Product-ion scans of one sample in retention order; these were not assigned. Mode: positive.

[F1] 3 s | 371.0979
strong (>30%): 355.0684 285.0082
medium (5-30%): 299.0605 268.9775 266.9981 91.0570
weak (<5%): 343.2569 149.0440

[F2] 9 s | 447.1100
strong (>30%): 361.0242 343.0138 149.0441
medium (5-30%): 389.1167 360.0260 359.0256 344.9891 342.0167 341.0105 328.8832 326.9819 277.3260 261.0714 174.9366 167.0538 164.9194 158.9631 151.0398 149.0232 119.0847 107.9663 91.0573
weak (<5%): 434.8700 136.1062 117.9761

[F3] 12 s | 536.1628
strong (>30%): 415.0339 299.0600 281.0495 149.0440
medium (5-30%): 359.0263 344.9742 341.0159 239.0935 223.0622 221.0830 167.0544
weak (<5%): 326.9639

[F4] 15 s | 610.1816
strong (>30%): 355.0677 285.0079
medium (5-30%): 418.9932 415.0335 400.9820 344.9747 299.0599 281.0496 239.0933 221.0830 149.0440
weak (<5%): 268.9765 167.0541 91.0570

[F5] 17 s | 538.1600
strong (>30%): 417.0323 346.9720 301.0572 300.0609 299.0601 283.0468 281.0497 149.0440
medium (5-30%): 522.9136 521.9146 460.9506 416.0334 415.0336 361.0235 359.0268 345.9745 344.9734 343.0109 282.0500 239.0931 225.0523 224.0628 223.0632 221.0828 169.0505 167.0546 151.0407 150.0431

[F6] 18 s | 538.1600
strong (>30%): 521.1177 505.0759
medium (5-30%): 520.3745 519.4694 282.9652 280.9881
weak (<5%): 529.4535 521.9662 281.9897

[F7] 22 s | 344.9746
strong (>30%): 327.1208
medium (5-30%): 328.9975 328.0842 326.1817 315.1866
weak (<5%): 336.1509 317.1555 313.2741 309.2330 301.1458 299.1705 298.2595 213.0920

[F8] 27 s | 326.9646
strong (>30%): 309.1324 308.1726 251.0242
medium (5-30%): 310.0697 299.1305 291.0600 283.1380 281.1611 280.1541 269.1599 267.1362 253.1873 252.1386 239.1122 177.0606 175.0137 133.0157
weak (<5%): 317.9464 284.1041 282.1827 270.1152 265.1094 242.0499 233.1835 227.0697 221.0552 215.1159 89.0598

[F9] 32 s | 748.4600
strong (>30%): 748.4700 737.3204 731.4244 730.4333 713.4431
medium (5-30%): 742.0142 740.7130 739.6342 738.7626 736.4919 732.3116 728.9389 727.8486 726.2260 722.4880 720.3946 719.4339 718.5555 712.2151 705.3490 704.3858 703.7149 695.4029 688.3520 687.1759 676.1177 650.5206 563.5184

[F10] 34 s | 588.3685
strong (>30%): 579.9191 579.1369 571.2659 570.3145 553.3091 399.1764
medium (5-30%): 576.6030 575.6355 572.0517 569.6709 567.1694 552.3354 545.2289 544.2740 535.2841 528.2345 526.2404 400.2558 383.1890 381.1402
weak (<5%): 572.9812 566.2812 565.4928 559.3345 542.3296 530.1589 414.2403 227.1242

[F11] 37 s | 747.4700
strong (>30%): 738.5432 731.1633 730.2482 729.3704
medium (5-30%): 739.5650 734.0404 732.3018 728.5050 727.5280 726.2440 725.4974 721.1009 716.5140 712.4964 711.3422 706.1792 704.3232 703.3681 690.4652 687.3987 686.7042 685.5106 660.3891 649.5647 641.6171 606.6408 487.2577 184.1550

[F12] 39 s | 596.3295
strong (>30%): 108.0438
medium (5-30%): 579.1370 503.0975
weak (<5%): 578.0048 450.2920 440.1768 405.4151 355.6509 331.3831 318.7157 224.1274 184.0727 106.9497 100.9071

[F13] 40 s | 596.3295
strong (>30%): 587.4930 579.2754 578.2426
medium (5-30%): 588.0996 586.8783 580.2096 575.2197 570.4792 566.2494 561.3616 560.3268 553.4019 552.2226 550.3647 543.3336 537.1780 536.3188 510.5015 509.3437 508.2870 504.2986 503.1136 495.0050 455.3268 437.1531 411.3358 409.4189 397.0091

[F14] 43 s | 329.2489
strong (>30%): 311.1855 252.9605
medium (5-30%): 312.0642 251.0048 229.2350 215.1038
weak (<5%): 283.2007 269.1547 255.2413 233.1690 201.0582 199.0698 185.1781 174.9189 171.0605 145.0304 131.0282 111.0617

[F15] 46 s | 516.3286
strong (>30%): 499.2007 498.1983 480.9819
medium (5-30%): 508.1373 506.9442 496.6067 493.7640 490.1824 488.2203 485.1172 473.2816 472.2564 471.1644 463.1721 460.2414 457.0783 456.2306 417.2861 415.2304 401.2938 372.9987 254.2337 214.8632
weak (<5%): 485.9325 455.1701 445.2440 434.9357 339.2056

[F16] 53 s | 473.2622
strong (>30%): 464.8687 456.2703 455.2077
medium (5-30%): 464.0235 446.0404 445.1043 443.3473 439.1975 437.5239 430.9794 429.2482 427.2491 417.2367 416.2288 413.1564 401.2853 400.1025 397.4645 385.1777 375.1789 373.2950 361.2200 340.9498 330.0165 329.1527 261.1967 207.1436
weak (<5%): 327.1415

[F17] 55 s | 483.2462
strong (>30%): 465.2160 415.1526
medium (5-30%): 474.8687 474.0502 470.1164 466.1733 454.2584 439.2711 423.2767 227.1461 170.9987 125.1006
weak (<5%): 472.9354 467.3410 447.1945 422.4407 412.1647 385.4203 313.3236 295.0961

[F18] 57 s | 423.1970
strong (>30%): 405.1336
medium (5-30%): 414.7364 407.0498 406.1795 404.4245 387.1190 381.0897 379.2241 363.1377
weak (<5%): 401.6933 388.0636 367.2768 366.4144 361.3614 325.2341

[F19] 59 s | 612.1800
strong (>30%): 357.0652 356.0692 355.0669 287.0052 285.0081 221.0827
medium (5-30%): 592.2836 580.8246 534.9641 420.9911 418.9919 402.9793 346.9763 313.9974 309.2784 301.0576 300.0601 299.0601 286.0089 283.0445 281.0505 241.0894 240.0938 239.0934 223.0792 222.0821 149.0438 91.0569

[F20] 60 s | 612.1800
strong (>30%): 600.8511 595.2750 594.2430 357.0599 356.0254 355.0307
medium (5-30%): 604.0420 593.4084 579.1948 373.0589 372.1299 371.0922 283.1081 281.0804 221.0701
weak (<5%): 602.9846 601.7772 596.1348 578.4615 576.4086 568.3098 566.3563 551.2352 491.0613 427.3974 358.0946 309.2227 269.0177

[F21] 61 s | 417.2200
strong (>30%): 399.1325 381.1120 119.9727 119.0050
medium (5-30%): 408.8867 407.9447 400.9449 400.1284 394.9990 389.1714 382.1259 373.1820 361.1369 357.1393 339.3121 329.1849 315.1398 297.0617 296.1660 279.2221 278.0849 121.0146
weak (<5%): 266.9750 261.0855 248.1171 186.9336 133.0803 126.9235

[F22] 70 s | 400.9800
strong (>30%): 383.1048 329.0872 201.0632
medium (5-30%): 385.9915 384.0950 365.2754 357.2013 311.0793 300.1071 299.1040 255.2044 129.0746
weak (<5%): 341.2179 327.0989 301.1721 283.3132

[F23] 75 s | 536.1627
strong (>30%): 415.0340 299.0601 281.0497 149.0441
medium (5-30%): 520.9149 359.0266 344.9744 341.0157 239.0936 223.0626 221.0830 167.0545
weak (<5%): 225.0422

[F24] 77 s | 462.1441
strong (>30%): 445.0770 444.1874
weak (<5%): 453.0236 427.2324 426.2924 418.1975 417.1934 355.2426

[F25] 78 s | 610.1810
strong (>30%): 355.0675 285.0080
medium (5-30%): 418.9914 415.0329 400.9829 344.9748 299.0598 281.0494 239.0933 221.0829 149.0438
weak (<5%): 425.3228 167.0541 91.0568

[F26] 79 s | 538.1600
strong (>30%): 522.9141 521.9174 417.0325 346.9721 301.0571 300.0609 299.0600 283.0469 281.0493 149.0441
medium (5-30%): 520.0396 502.0533 460.9500 416.0305 415.0362 361.0237 359.0278 353.2705 345.9780 344.9740 343.0126 282.0503 225.0577 225.0453 223.0801 221.0828 167.0542 151.0407

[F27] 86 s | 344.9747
strong (>30%): 327.1198
medium (5-30%): 328.9695 328.1652 326.3682 313.2184 232.9647
weak (<5%): 317.0535 314.9097 301.0462 299.1553

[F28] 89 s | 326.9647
strong (>30%): 250.9552
medium (5-30%): 309.1379 308.1758 267.2581 177.1377 174.9869 133.0561
weak (<5%): 310.0976 296.8726 291.1733 281.1352 271.1477 221.1105

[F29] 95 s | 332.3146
strong (>30%): 315.0858 314.1628 284.3144 122.0938
medium (5-30%): 322.6596 316.2592 304.1307 297.1763 296.1344 290.1997 288.9860 288.1096 285.2456 273.0780 272.0857 255.9960 254.9301 253.8485 252.9275 239.2630 225.1391 224.0538 220.0376 212.1939 204.1322 109.1411 108.0915
weak (<5%): 282.0933

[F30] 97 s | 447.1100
strong (>30%): 431.0415
medium (5-30%): 437.9813 431.7141 430.1794 429.1909 416.2787
weak (<5%): 438.8685 428.2285 403.2358 343.0586 289.0394

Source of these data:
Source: Homo sapiens
Mass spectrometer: LTQ Orbitrap Velos
Preparation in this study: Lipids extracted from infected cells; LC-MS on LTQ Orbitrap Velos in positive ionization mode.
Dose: MOI 5
Method: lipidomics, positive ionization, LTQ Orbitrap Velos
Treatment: icSARS-CoV infection
Time: 72 h post-infection
Strain: 2B4
Material: cells
Project: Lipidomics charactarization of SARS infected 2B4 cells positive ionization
